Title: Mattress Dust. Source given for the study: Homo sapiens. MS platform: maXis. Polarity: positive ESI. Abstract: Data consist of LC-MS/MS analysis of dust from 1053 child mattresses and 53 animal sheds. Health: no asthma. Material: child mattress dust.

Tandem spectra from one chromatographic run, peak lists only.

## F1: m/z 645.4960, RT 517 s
133.086 <97> 169.193 <17> 177.113 <100> 178.117 <14> 213.224 <33> 221.136 <13> 257.245 <42> 301.273 <15> 309.198 <19> 627.465 <30> 645.495 <23>

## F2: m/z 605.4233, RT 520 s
605.422 <100>

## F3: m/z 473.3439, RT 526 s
473.343 <100>

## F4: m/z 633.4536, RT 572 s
633.452 <100>

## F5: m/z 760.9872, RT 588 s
133.085 <10> 144.077 <6> 166.088 <7> 177.111 <21> 188.103 <7> 221.135 <6> 760.985 <100>

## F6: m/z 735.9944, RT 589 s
131.068 <35> 133.085 <74> 144.077 <61> 166.089 <62> 177.109 <100> 188.101 <40> 210.116 <71> 221.134 <44> 419.227 <41>

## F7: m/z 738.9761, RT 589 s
133.088 <8> 144.076 <11> 166.088 <12> 188.100 <12> 377.212 <5> 378.216 <5> 738.974 <100>

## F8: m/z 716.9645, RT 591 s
133.086 <7> 144.074 <9> 166.089 <5> 177.111 <7> 210.111 <5> 377.214 <8> 716.960 <100>

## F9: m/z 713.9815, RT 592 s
102.067 <42> 131.070 <39> 133.086 <100> 144.076 <61> 155.095 <51> 166.088 <96> 177.112 <68> 188.100 <43> 210.115 <41> 221.140 <50> 313.312 <46> 333.194 <46> 377.217 <75>

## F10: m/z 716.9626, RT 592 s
133.086 <18> 144.076 <6> 166.088 <8> 177.113 <7> 333.185 <10> 716.961 <100>

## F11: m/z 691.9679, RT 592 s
102.067 <26> 133.086 <87> 144.077 <54> 166.090 <91> 177.113 <100> 210.115 <39> 221.142 <37> 334.189 <36> 377.214 <32> 378.211 <27>

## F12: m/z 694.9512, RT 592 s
133.085 <16> 144.074 <8> 166.090 <6> 177.112 <11> 210.113 <5> 221.140 <7> 413.284 <5> 421.238 <7> 694.944 <100>

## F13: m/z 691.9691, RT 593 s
133.086 <100> 144.076 <76> 166.090 <40> 177.113 <49> 221.137 <61> 254.148 <25> 265.165 <23> 313.308 <24> 331.173 <25> 333.190 <41> 377.213 <34> 443.285 <24>

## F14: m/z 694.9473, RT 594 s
133.084 <8> 144.076 <7> 166.091 <6> 177.111 <10> 188.106 <6> 333.189 <6> 377.209 <9> 692.496 <4> 694.945 <100>

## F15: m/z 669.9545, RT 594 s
102.065 <27> 124.080 <27> 133.086 <100> 144.076 <100> 166.088 <50> 177.112 <81> 188.102 <52> 210.115 <45> 265.165 <28> 311.299 <35> 333.184 <52> 377.212 <43> 378.215 <40> 455.330 <32>

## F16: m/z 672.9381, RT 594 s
133.085 <10> 166.090 <8> 177.111 <10> 188.104 <6> 210.110 <3> 289.158 <4> 311.292 <4> 333.193 <5> 421.238 <5> 672.936 <100>

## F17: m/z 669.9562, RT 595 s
97.098 <26> 117.093 <48> 133.085 <100> 144.076 <28> 166.090 <58> 177.111 <77> 188.101 <49> 221.137 <26> 232.131 <27> 333.184 <45> 375.205 <24> 377.213 <55> 399.266 <28> 421.242 <27>

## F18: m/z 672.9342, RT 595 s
133.086 <4> 144.077 <9> 166.092 <7> 177.111 <9> 188.102 <5> 333.186 <7> 377.215 <4> 672.933 <100>

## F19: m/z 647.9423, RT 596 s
102.067 <29> 124.080 <37> 133.085 <77> 144.077 <100> 155.099 <30> 166.090 <83> 175.098 <41> 177.113 <66> 221.139 <28> 225.260 <39> 232.135 <29> 333.190 <65> 377.212 <67> 419.226 <32> 485.340 <31>

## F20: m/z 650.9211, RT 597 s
133.085 <7> 144.075 <4> 166.090 <3> 177.110 <6> 221.141 <3> 232.128 <3> 289.162 <3> 331.170 <3> 333.183 <3> 377.214 <6> 421.238 <3> 650.923 <100>

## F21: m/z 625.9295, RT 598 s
117.091 <26> 133.086 <97> 144.078 <68> 166.087 <74> 177.112 <100> 188.101 <39> 210.116 <30> 221.136 <42> 333.187 <41> 375.195 <24> 377.214 <64> 421.236 <28> 515.363 <26> 613.350 <36>

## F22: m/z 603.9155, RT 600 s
124.079 <66> 133.084 <100> 144.075 <53> 177.112 <76> 188.106 <42> 333.186 <33> 377.220 <34> 419.227 <38> 543.384 <30> 569.312 <28>

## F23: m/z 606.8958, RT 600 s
133.084 <7> 144.078 <11> 177.110 <7> 289.166 <4> 377.212 <11> 421.240 <5> 603.442 <9> 604.444 <7> 606.895 <100>

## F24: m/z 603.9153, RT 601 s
133.085 <83> 144.075 <54> 166.088 <42> 177.110 <100> 210.116 <37> 283.180 <27> 333.193 <86> 377.212 <53> 421.242 <59>

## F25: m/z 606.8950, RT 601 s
166.089 <8> 421.228 <10> 603.441 <18> 604.444 <53> 606.894 <100>

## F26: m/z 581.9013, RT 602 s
102.064 <53> 133.086 <88> 144.077 <53> 155.178 <31> 166.089 <90> 177.110 <90> 188.102 <34> 199.096 <31> 221.137 <48> 283.261 <100> 333.185 <57> 377.209 <60> 421.228 <37>

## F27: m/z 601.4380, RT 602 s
133.082 <50> 166.088 <40> 177.110 <100> 188.101 <44> 221.136 <68> 311.291 <41>

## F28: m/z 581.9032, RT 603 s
133.086 <100> 144.076 <34> 166.090 <77> 177.112 <57> 283.264 <33> 333.184 <17> 377.212 <26>

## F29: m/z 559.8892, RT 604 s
133.087 <68> 144.078 <92> 166.092 <52> 177.110 <100> 188.101 <34> 221.140 <54> 281.301 <38> 333.189 <40> 377.214 <35>

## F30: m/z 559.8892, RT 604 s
133.086 <100> 144.075 <57> 155.101 <41> 166.087 <46> 177.110 <52> 188.102 <37> 333.188 <37> 377.215 <72> 419.228 <39> 443.293 <41> 463.248 <42>

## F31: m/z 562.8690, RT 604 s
144.078 <12> 281.292 <5> 333.191 <5> 377.204 <5> 559.418 <17> 560.415 <43> 562.868 <100>

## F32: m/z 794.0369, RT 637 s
133.085 <92> 144.076 <97> 155.095 <23> 161.118 <24> 166.091 <57> 177.113 <100> 178.115 <22> 188.103 <21> 221.140 <39> 265.171 <29> 309.189 <22>

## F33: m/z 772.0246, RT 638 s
117.093 <18> 133.086 <100> 134.090 <26> 144.076 <81> 166.089 <37> 177.111 <89> 188.103 <60> 199.094 <20> 210.115 <37> 221.140 <39> 243.148 <29> 309.192 <21> 377.211 <43> 419.226 <17> 421.238 <35> 465.267 <26> 513.380 <25> 701.403 <18> 772.020 <25>

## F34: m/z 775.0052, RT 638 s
133.085 <13> 144.075 <4> 166.091 <8> 177.115 <15> 188.103 <11> 289.164 <4> 377.212 <9> 421.232 <6> 775.003 <100>

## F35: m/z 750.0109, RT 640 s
102.066 <11> 117.090 <14> 131.069 <10> 133.085 <100> 135.088 <9> 144.077 <47> 166.088 <35> 175.094 <17> 177.112 <59> 178.116 <12> 188.104 <46> 210.113 <26> 221.138 <23> 232.130 <18> 253.293 <12> 254.142 <14> 265.163 <12> 333.187 <23> 334.189 <9> 341.346 <9> 358.269 <14> 375.193 <12> 377.215 <21> 419.232 <12> 422.239 <8> 427.299 <9> 463.244 <9> 471.330 <9> 483.364 <13> 485.343 <11> 515.358 <12> 551.306 <9> 557.407 <9> 701.394 <13>

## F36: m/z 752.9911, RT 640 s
111.116 <2> 117.089 <2> 133.086 <7> 144.076 <7> 166.088 <2> 177.113 <4> 178.116 <2> 188.100 <2> 210.120 <4> 221.136 <2> 222.142 <2> 232.124 <2> 333.190 <3> 377.218 <3> 421.241 <3> 751.014 <2> 752.992 <100>

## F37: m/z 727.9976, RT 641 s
102.067 <28> 117.092 <16> 133.085 <100> 134.090 <22> 144.076 <92> 166.088 <78> 175.097 <12> 177.112 <74> 188.101 <24> 210.116 <33> 221.137 <55> 254.144 <26> 265.168 <15> 287.153 <12> 297.313 <13> 309.196 <18> 314.241 <16> 333.187 <40> 341.340 <22> 375.198 <14> 377.215 <24> 419.223 <13> 421.242 <32> 469.364 <12> 471.326 <12> 513.372 <15> 543.389 <12> 587.417 <13> 701.387 <19> 727.991 <14>

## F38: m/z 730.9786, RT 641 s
122.064 <2> 133.086 <8> 134.089 <2> 144.076 <9> 166.089 <5> 177.112 <7> 188.100 <4> 189.106 <1> 199.093 <2> 210.116 <4> 232.127 <2> 331.170 <1> 333.185 <3> 377.215 <3> 421.238 <4> 463.249 <3> 544.387 <3> 727.998 <3> 730.977 <100>

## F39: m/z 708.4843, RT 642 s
102.067 <36> 117.095 <21> 133.085 <100> 144.077 <51> 166.090 <69> 177.111 <90> 178.120 <26> 188.101 <45> 210.115 <33> 221.136 <36> 254.139 <22> 336.252 <26> 377.212 <38> 419.225 <25> 421.238 <30> 455.328 <23> 701.398 <26>

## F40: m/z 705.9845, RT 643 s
102.069 <10> 117.090 <13> 133.086 <100> 144.076 <64> 166.089 <45> 175.095 <12> 177.112 <58> 188.101 <17> 221.137 <28> 232.127 <22> 253.288 <10> 283.172 <15> 289.160 <11> 333.188 <24> 336.259 <9> 341.339 <10> 358.269 <10> 377.216 <32> 385.368 <9> 421.241 <25> 441.314 <12> 465.267 <11> 469.337 <9> 471.332 <11> 529.352 <10> 551.294 <9> 557.392 <9> 705.979 <10>
